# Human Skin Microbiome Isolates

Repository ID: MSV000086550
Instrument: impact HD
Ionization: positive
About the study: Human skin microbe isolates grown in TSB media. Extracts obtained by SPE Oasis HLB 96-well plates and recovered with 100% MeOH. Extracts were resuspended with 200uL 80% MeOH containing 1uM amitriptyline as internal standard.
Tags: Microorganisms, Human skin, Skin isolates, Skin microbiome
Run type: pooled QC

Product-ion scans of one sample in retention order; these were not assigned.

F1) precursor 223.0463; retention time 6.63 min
mz;Abundance
73.011;7
132.987;5
150.999;13
169.011;14
180.959;6
190.980;55
191.981;18
196.955;10
207.013;62
208.015;14
208.993;100
209.993;9
210.990;5
214.967;6

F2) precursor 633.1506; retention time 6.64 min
mz;Abundance
223.047;5
225.043;6
284.996;8
285.998;4
286.994;3
299.049;5
300.048;3
301.047;4
355.064;4
356.062;6
357.062;12
358.061;4
360.020;3
633.149;100

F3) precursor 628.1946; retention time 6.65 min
mz;Abundance
223.046;49
225.026;20
266.985;12
281.037;19
284.997;39
299.050;51
300.049;15
301.049;9
355.061;100
356.062;29
357.057;20
359.019;26
371.091;14
625.034;10

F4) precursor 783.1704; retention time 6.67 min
mz;Abundance
184.053;2
223.047;3
299.048;3
355.062;4
356.059;4
357.058;5
429.083;3
431.084;2
509.455;2
523.469;43
524.472;19
525.478;4
725.438;2
783.170;100

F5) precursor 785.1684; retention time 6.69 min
mz;Abundance
184.053;3
523.469;35
524.471;11
725.434;3
783.169;100
785.169;49

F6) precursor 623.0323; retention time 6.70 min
mz;Abundance
289.931;8
331.943;13
351.952;8
353.947;5
393.963;25
413.971;17
415.966;16
455.983;23
475.989;25
477.985;41
540.004;100
541.005;8
558.015;35
623.032;84

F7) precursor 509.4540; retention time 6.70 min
mz;Abundance
81.036;24
85.068;16
95.053;18
97.070;12
109.072;18
123.090;9
137.107;12
225.202;8
256.250;33
257.252;7
283.250;33
284.249;6
419.196;6
509.452;100

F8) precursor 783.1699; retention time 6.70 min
mz;Abundance
95.054;2
184.052;3
223.045;4
284.996;2
299.050;3
355.059;4
356.063;5
357.058;3
523.469;24
524.473;12
525.477;2
725.431;3
781.201;2
783.169;100

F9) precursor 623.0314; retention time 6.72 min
mz;Abundance
289.931;7
331.943;12
351.950;11
393.963;23
413.970;16
415.967;13
455.983;20
457.978;7
475.988;26
477.985;42
540.004;99
541.006;10
558.015;35
623.031;100

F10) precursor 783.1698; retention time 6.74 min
mz;Abundance
184.054;3
355.063;5
356.058;3
357.056;4
358.058;2
431.080;2
509.454;3
523.469;35
524.474;17
525.481;2
725.439;5
726.437;3
781.198;5
783.171;100

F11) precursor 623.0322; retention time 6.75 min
mz;Abundance
289.930;8
331.944;14
351.951;10
353.947;6
393.963;24
413.971;15
415.966;15
455.982;21
475.990;27
477.986;38
540.004;100
541.007;10
558.015;35
623.032;88

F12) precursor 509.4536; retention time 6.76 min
mz;Abundance
71.049;7
81.037;8
83.051;5
85.068;9
95.054;34
97.069;7
109.070;14
123.089;17
137.105;11
151.126;5
256.250;22
283.251;27
507.324;7
509.453;100

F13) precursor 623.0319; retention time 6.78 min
mz;Abundance
289.931;7
331.946;15
351.951;9
393.963;21
413.969;15
415.965;16
455.984;19
457.978;7
475.990;22
477.986;37
540.004;100
541.007;9
558.015;33
623.032;94

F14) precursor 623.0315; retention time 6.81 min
mz;Abundance
289.932;6
331.945;10
351.952;9
393.963;22
413.970;13
415.967;12
455.984;19
457.980;7
475.988;23
477.986;36
540.004;100
541.005;10
558.016;35
623.032;99

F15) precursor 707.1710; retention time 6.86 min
mz;Abundance
194.983;25
223.046;7
225.042;4
284.997;5
299.050;8
300.050;4
301.047;5
355.060;10
356.061;8
357.058;15
359.019;5
360.020;4
361.018;5
707.170;100

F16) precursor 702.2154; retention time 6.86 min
mz;Abundance
194.983;81
223.046;44
225.026;20
284.996;35
299.050;51
341.008;15
355.061;100
356.062;41
357.059;21
359.020;46
360.021;14
371.092;23
429.083;24
509.454;16

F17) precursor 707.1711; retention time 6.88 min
mz;Abundance
194.983;16
223.046;7
284.997;5
299.051;7
300.051;5
301.048;6
355.061;10
356.061;8
357.060;14
359.020;5
360.020;4
361.017;7
431.081;4
707.171;100

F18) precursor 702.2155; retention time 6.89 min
mz;Abundance
194.983;49
223.046;42
225.026;20
281.038;14
284.997;31
299.050;46
341.009;14
355.061;100
356.062;37
357.060;22
359.020;43
360.020;15
371.093;22
429.083;20

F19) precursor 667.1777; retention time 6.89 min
mz;Abundance
149.021;25
167.033;21
221.067;13
225.026;29
239.079;28
284.997;19
299.050;17
341.008;36
342.009;13
355.061;27
359.020;100
360.020;38
361.018;21
429.083;23

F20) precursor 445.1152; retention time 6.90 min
mz;Abundance
73.012;30
147.041;31
149.021;67
167.032;50
207.013;15
225.026;79
226.026;13
324.975;18
341.007;34
342.993;27
343.989;14
359.020;100
360.021;37
361.017;26

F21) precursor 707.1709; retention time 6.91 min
mz;Abundance
194.983;11
223.046;8
284.997;6
299.051;9
300.051;5
301.048;7
355.061;12
356.062;10
357.059;17
358.060;4
359.020;5
360.020;5
361.017;8
707.171;100

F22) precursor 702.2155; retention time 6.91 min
mz;Abundance
194.983;40
223.046;44
225.026;19
281.038;15
284.997;35
299.050;49
341.008;15
355.061;100
356.062;38
357.059;21
359.020;45
360.020;14
371.093;21
429.082;21

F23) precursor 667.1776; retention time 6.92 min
mz;Abundance
73.011;13
149.021;20
167.033;23
221.066;13
225.026;28
239.079;27
284.997;20
299.049;19
341.008;33
355.061;23
359.020;100
360.020;31
361.018;21
429.082;21

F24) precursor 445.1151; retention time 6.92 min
mz;Abundance
73.011;32
147.040;34
149.021;76
150.023;14
167.032;67
225.026;99
226.025;24
324.977;22
341.008;45
342.007;19
342.992;27
359.019;100
360.019;45
361.017;26

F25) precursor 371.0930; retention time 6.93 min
mz;Abundance
73.012;17
149.019;11
167.034;12
266.987;42
267.984;12
268.966;17
269.970;12
281.040;14
283.016;13
284.998;100
285.997;13
286.994;15
299.048;38
303.010;11

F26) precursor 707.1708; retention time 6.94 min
mz;Abundance
194.983;12
223.046;8
284.997;5
299.050;8
300.051;4
301.048;6
355.061;11
356.062;9
357.059;15
359.019;6
360.020;4
361.017;7
431.082;4
707.171;100

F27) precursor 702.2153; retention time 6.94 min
mz;Abundance
194.983;42
223.046;45
225.026;20
281.038;16
284.997;34
299.050;48
341.008;15
355.061;100
356.062;39
357.059;22
359.020;45
360.021;15
371.093;22
429.083;20

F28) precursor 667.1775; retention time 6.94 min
mz;Abundance
73.011;12
149.020;22
167.033;19
225.026;29
239.079;26
284.997;19
299.050;19
341.008;34
342.008;14
355.061;25
359.019;100
360.020;34
361.018;21
429.083;21

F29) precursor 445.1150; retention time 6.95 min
mz;Abundance
73.012;41
147.040;24
149.020;70
167.033;51
225.025;73
226.028;19
227.021;14
324.976;18
341.008;32
342.010;12
342.988;31
359.020;100
360.020;33
361.015;20

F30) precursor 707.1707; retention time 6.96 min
mz;Abundance
194.983;57
223.046;9
284.997;6
299.050;9
301.048;7
355.062;11
356.063;10
357.059;15
359.021;6
361.018;8
509.453;6
510.457;8
704.458;6
707.171;100

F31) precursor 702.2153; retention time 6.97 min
mz;Abundance
194.983;100
223.046;16
225.026;9
284.997;15
299.050;19
300.049;6
355.061;38
356.062;15
357.060;8
359.020;21
371.093;8
429.082;8
509.453;21
510.457;7

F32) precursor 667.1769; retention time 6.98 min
mz;Abundance
149.021;15
167.033;16
225.025;21
239.077;14
283.252;31
311.283;32
341.008;20
355.059;16
359.020;50
360.022;17
495.261;17
495.438;100
496.269;18
496.442;36

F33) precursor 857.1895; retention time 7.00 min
mz;Abundance
194.983;2
223.046;4
224.049;2
299.051;4
301.049;3
355.060;8
356.062;4
357.059;6
359.018;2
361.020;2
429.084;2
430.085;3
431.084;2
857.189;100

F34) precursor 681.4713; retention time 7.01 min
mz;Abundance
95.054;4
109.072;4
111.088;5
123.089;7
137.107;4
211.188;4
285.229;7
299.246;4
509.453;100
510.457;38
511.460;7

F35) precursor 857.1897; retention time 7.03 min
mz;Abundance
194.985;2
223.046;3
299.048;4
300.050;2
301.049;2
355.059;8
356.059;6
357.060;5
358.055;2
359.019;2
371.093;2
430.084;2
855.216;2
857.190;100

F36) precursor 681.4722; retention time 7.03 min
mz;Abundance
95.054;3
97.070;4
109.071;6
111.088;4
123.090;4
137.107;4
285.230;6
299.247;6
509.453;100
510.457;38
511.458;8

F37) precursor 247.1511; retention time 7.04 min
mz;Abundance
107.031;11
120.054;7
124.059;100
125.061;4
148.061;34
154.049;6
165.090;12

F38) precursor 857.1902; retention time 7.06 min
mz;Abundance
194.981;4
223.046;3
225.024;3
299.050;3
300.051;2
355.062;6
356.061;7
357.057;5
359.017;4
429.080;3
430.087;2
431.078;2
855.221;4
857.190;100

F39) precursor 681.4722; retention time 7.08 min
mz;Abundance
95.054;5
97.069;3
109.071;5
123.089;4
137.106;4
285.231;4
509.453;100
510.457;40
511.459;7

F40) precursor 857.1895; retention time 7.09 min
mz;Abundance
194.984;18
198.957;6
223.048;10
355.062;6
356.056;7
357.060;6
430.086;5
689.431;8
725.431;6
855.219;28
857.192;100

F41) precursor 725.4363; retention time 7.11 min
mz;Abundance
194.984;16
198.955;81
216.969;9
341.260;7
483.203;7
495.253;5
551.330;6
551.500;17
552.504;5
589.524;6
685.436;63
686.444;26
687.444;6
725.437;100

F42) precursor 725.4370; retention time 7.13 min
mz;Abundance
194.983;17
198.955;78
216.966;13
287.183;7
483.204;9
495.262;6
551.501;7
552.509;7
589.514;8
664.458;6
685.437;72
686.439;37
687.447;6
725.437;100

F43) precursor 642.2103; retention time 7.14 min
mz;Abundance
73.012;18
223.045;32
237.062;87
255.217;14
281.037;18
283.249;29
284.994;24
299.050;69
300.049;14
355.062;100
356.060;37
357.058;27
359.019;28
371.094;19

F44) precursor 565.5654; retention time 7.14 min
mz;Abundance
233.116;4
281.280;13
282.267;100
283.269;23
284.278;4
299.294;18
300.298;6
309.316;23
310.300;78
311.304;25
312.308;4
327.329;10
328.332;7
565.565;5

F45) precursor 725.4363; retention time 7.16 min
mz;Abundance
194.983;15
198.955;73
216.966;14
341.260;13
461.227;8
483.211;7
495.265;8
551.326;14
551.503;15
589.511;9
685.437;85
686.445;37
687.448;12
725.435;100

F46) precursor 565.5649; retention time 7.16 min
mz;Abundance
281.283;19
282.266;88
283.272;21
284.280;10
299.294;24
300.296;7
309.314;16
310.299;100
311.301;32
312.308;4
327.327;21
328.329;6
563.377;4
565.571;4

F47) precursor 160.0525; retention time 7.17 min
mz;Abundance
115.026;13
117.028;11
120.026;8
130.038;100
131.043;8
132.053;36
133.061;5
142.040;7
143.049;33
144.055;7
160.052;30

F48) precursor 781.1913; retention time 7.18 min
mz;Abundance
223.046;10
284.996;8
299.051;12
300.052;8
301.048;7
355.061;24
356.061;17
357.059;22
359.020;9
360.021;6
361.018;9
371.093;6
373.090;7
781.191;100

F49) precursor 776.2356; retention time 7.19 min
mz;Abundance
223.046;32
225.026;14
281.038;13
284.997;24
299.049;46
300.050;13
341.008;13
355.061;100
356.061;35
357.059;20
359.019;40
360.020;14
371.092;26
429.082;21

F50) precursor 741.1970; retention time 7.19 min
mz;Abundance
149.021;30
167.033;27
194.982;20
225.026;20
239.079;22
281.039;32
299.049;100
300.050;26
341.009;17
355.060;18
359.019;48
360.020;16
415.030;24
603.535;18

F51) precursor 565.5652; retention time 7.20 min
mz;Abundance
281.281;18
282.266;98
283.270;21
284.277;3
299.294;26
300.298;6
309.313;19
310.299;100
311.303;23
327.326;27
328.331;5
565.560;9

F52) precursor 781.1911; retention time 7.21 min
mz;Abundance
223.046;12
284.997;9
299.050;16
300.051;10
301.048;9
355.061;24
356.061;18
357.059;21
358.059;5
359.020;9
360.020;9
361.018;9
373.090;5
781.191;100

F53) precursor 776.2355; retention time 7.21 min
mz;Abundance
223.046;31
225.026;12
281.038;13
284.997;26
299.050;47
300.050;12
341.008;14
355.061;100
356.061;33
357.059;22
359.020;40
360.020;12
371.093;28
429.083;20

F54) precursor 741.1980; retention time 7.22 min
mz;Abundance
149.020;32
167.033;31
225.026;23
239.078;27
281.038;34
299.049;100
300.049;29
301.047;17
341.008;18
344.968;20
355.062;20
359.020;59
360.020;21
415.030;28

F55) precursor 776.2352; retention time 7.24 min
mz;Abundance
223.046;32
225.026;14
281.038;16
284.997;27
299.050;48
300.051;13
341.008;13
355.061;100
356.062;39
357.059;23
359.020;40
360.020;13
371.093;26
429.083;21

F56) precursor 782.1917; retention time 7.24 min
mz;Abundance
223.047;6
284.997;5
299.050;8
300.051;5
301.048;6
355.061;11
356.062;11
357.060;16
358.059;8
359.019;5
361.018;7
373.091;5
431.081;4
782.191;100

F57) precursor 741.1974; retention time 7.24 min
mz;Abundance
149.020;32
167.033;29
225.026;21
239.079;27
281.038;32
299.050;100
300.050;28
301.048;14
341.009;16
344.967;19
355.061;19
359.020;50
360.020;18
415.030;26

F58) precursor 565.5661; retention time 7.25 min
mz;Abundance
281.281;14
282.266;100
283.270;22
284.276;5
299.293;24
300.300;5
309.315;15
310.299;80
311.303;25
327.325;16
328.332;5
565.562;5

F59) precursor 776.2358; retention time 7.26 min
mz;Abundance
223.046;31
225.026;14
281.038;17
284.997;27
299.050;50
300.051;13
341.009;14
355.061;100
356.062;36
357.059;21
359.020;41
360.020;13
371.093;27
429.083;20

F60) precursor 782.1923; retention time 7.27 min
mz;Abundance
223.046;6
284.997;5
299.051;7
300.050;5
301.047;7
355.061;11
356.062;11
357.060;15
358.060;8
359.020;4
360.020;5
361.018;6
373.090;4
782.191;100
